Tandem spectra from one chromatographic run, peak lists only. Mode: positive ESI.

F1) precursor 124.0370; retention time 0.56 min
123.0502 Th / 90
123.0743 Th / 73
124.0366 Th / 1000
124.0833 Th / 107

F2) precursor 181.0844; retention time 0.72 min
83.0480 Th / 96
98.9744 Th / 154
106.0310 Th / 100
116.9850 Th / 96
121.0670 Th / 73
131.9801 Th / 116
134.9922 Th / 116
148.9756 Th / 62
159.9757 Th / 135
181.0836 Th / 1000

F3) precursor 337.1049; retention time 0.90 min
180.0150 Th / 123
237.1438 Th / 91
239.0957 Th / 114
243.0044 Th / 50
252.0552 Th / 105
253.1511 Th / 82
255.0367 Th / 91
291.0124 Th / 118
324.9836 Th / 95
337.1098 Th / 1000

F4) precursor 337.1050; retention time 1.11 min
158.0309 Th / 71
180.9270 Th / 81
207.0209 Th / 95
245.0506 Th / 131
253.1216 Th / 113
256.1671 Th / 81
266.8589 Th / 74
330.8489 Th / 67
331.2092 Th / 95
337.1050 Th / 1000

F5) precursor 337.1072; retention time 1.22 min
76.9283 Th / 91
235.0114 Th / 81
239.1313 Th / 110
283.1241 Th / 88
292.8705 Th / 78
296.1198 Th / 81
312.0240 Th / 69
335.1332 Th / 63
335.1541 Th / 72
337.1104 Th / 1000

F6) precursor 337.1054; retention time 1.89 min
124.9912 Th / 73
141.0085 Th / 70
246.0294 Th / 48
254.1408 Th / 57
260.9042 Th / 92
301.0091 Th / 61
331.2144 Th / 92
335.1606 Th / 54
335.2201 Th / 41
337.1071 Th / 1000

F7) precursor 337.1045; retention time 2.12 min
142.1226 Th / 47
169.0810 Th / 44
194.1017 Th / 62
205.0116 Th / 109
222.0805 Th / 64
235.1372 Th / 71
292.9320 Th / 47
312.9918 Th / 49
335.2435 Th / 60
337.1019 Th / 1000

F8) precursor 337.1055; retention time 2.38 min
201.1299 Th / 63
249.0552 Th / 87
253.0347 Th / 66
254.7985 Th / 110
275.1163 Th / 87
278.0392 Th / 75
286.9773 Th / 78
295.0371 Th / 87
335.1761 Th / 104
337.1056 Th / 1000

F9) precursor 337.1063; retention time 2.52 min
146.9954 Th / 88
152.8968 Th / 84
201.0121 Th / 100
216.0287 Th / 88
243.0186 Th / 100
245.0601 Th / 84
268.9983 Th / 120
276.9861 Th / 92
300.0044 Th / 104
337.1088 Th / 1000

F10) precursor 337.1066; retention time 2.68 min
101.9478 Th / 75
123.0320 Th / 75
181.1222 Th / 69
243.0184 Th / 48
275.2043 Th / 60
287.0780 Th / 75
322.1022 Th / 51
328.9031 Th / 57
335.1926 Th / 45
337.1063 Th / 1000

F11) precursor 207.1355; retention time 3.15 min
125.0110 Th / 58
142.0193 Th / 100
150.0626 Th / 81
150.9725 Th / 129
151.0429 Th / 71
185.0170 Th / 65
196.1057 Th / 71
205.0234 Th / 45
207.1376 Th / 1000

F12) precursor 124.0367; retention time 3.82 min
84.9597 Th / 78
99.9564 Th / 125
107.0602 Th / 82
124.0366 Th / 1000

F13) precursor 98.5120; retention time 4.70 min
86.9699 Th / 136
87.0049 Th / 1000
88.0271 Th / 241
95.0173 Th / 155
96.0089 Th / 905
97.0099 Th / 123

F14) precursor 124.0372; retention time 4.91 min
99.9468 Th / 107
115.9662 Th / 77
124.0378 Th / 1000

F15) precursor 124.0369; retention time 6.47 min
106.0128 Th / 414
124.0334 Th / 1000

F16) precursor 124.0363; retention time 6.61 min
123.0578 Th / 106
123.0773 Th / 186
124.0368 Th / 174
124.0561 Th / 76
124.0862 Th / 1000

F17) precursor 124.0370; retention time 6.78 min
83.0607 Th / 278
124.0378 Th / 1000

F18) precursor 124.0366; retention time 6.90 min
84.0465 Th / 400
124.0341 Th / 1000

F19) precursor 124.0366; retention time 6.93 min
83.0617 Th / 160
124.0360 Th / 1000

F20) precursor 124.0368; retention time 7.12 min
119.9585 Th / 309
124.0393 Th / 1000

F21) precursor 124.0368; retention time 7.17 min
123.0846 Th / 229
123.0998 Th / 195
123.9324 Th / 45
124.0348 Th / 334
124.0873 Th / 1000

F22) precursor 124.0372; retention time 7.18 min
123.0779 Th / 69
124.0362 Th / 203
124.0886 Th / 1000

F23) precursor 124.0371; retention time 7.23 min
83.0561 Th / 156
124.0401 Th / 1000

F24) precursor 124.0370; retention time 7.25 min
123.0653 Th / 62
124.0390 Th / 336
124.0862 Th / 1000

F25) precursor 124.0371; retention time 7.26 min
123.0882 Th / 86
123.1129 Th / 54
124.0353 Th / 416
124.0870 Th / 1000

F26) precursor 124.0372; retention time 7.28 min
123.9647 Th / 81
124.0386 Th / 543
124.0865 Th / 1000

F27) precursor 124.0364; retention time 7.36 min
95.0609 Th / 278
124.0372 Th / 1000

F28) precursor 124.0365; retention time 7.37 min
84.0593 Th / 162
124.0385 Th / 1000

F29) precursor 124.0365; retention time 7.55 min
83.0628 Th / 1000
124.0369 Th / 765

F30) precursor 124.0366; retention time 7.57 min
107.0522 Th / 364
124.0366 Th / 1000

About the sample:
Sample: blank or medium control
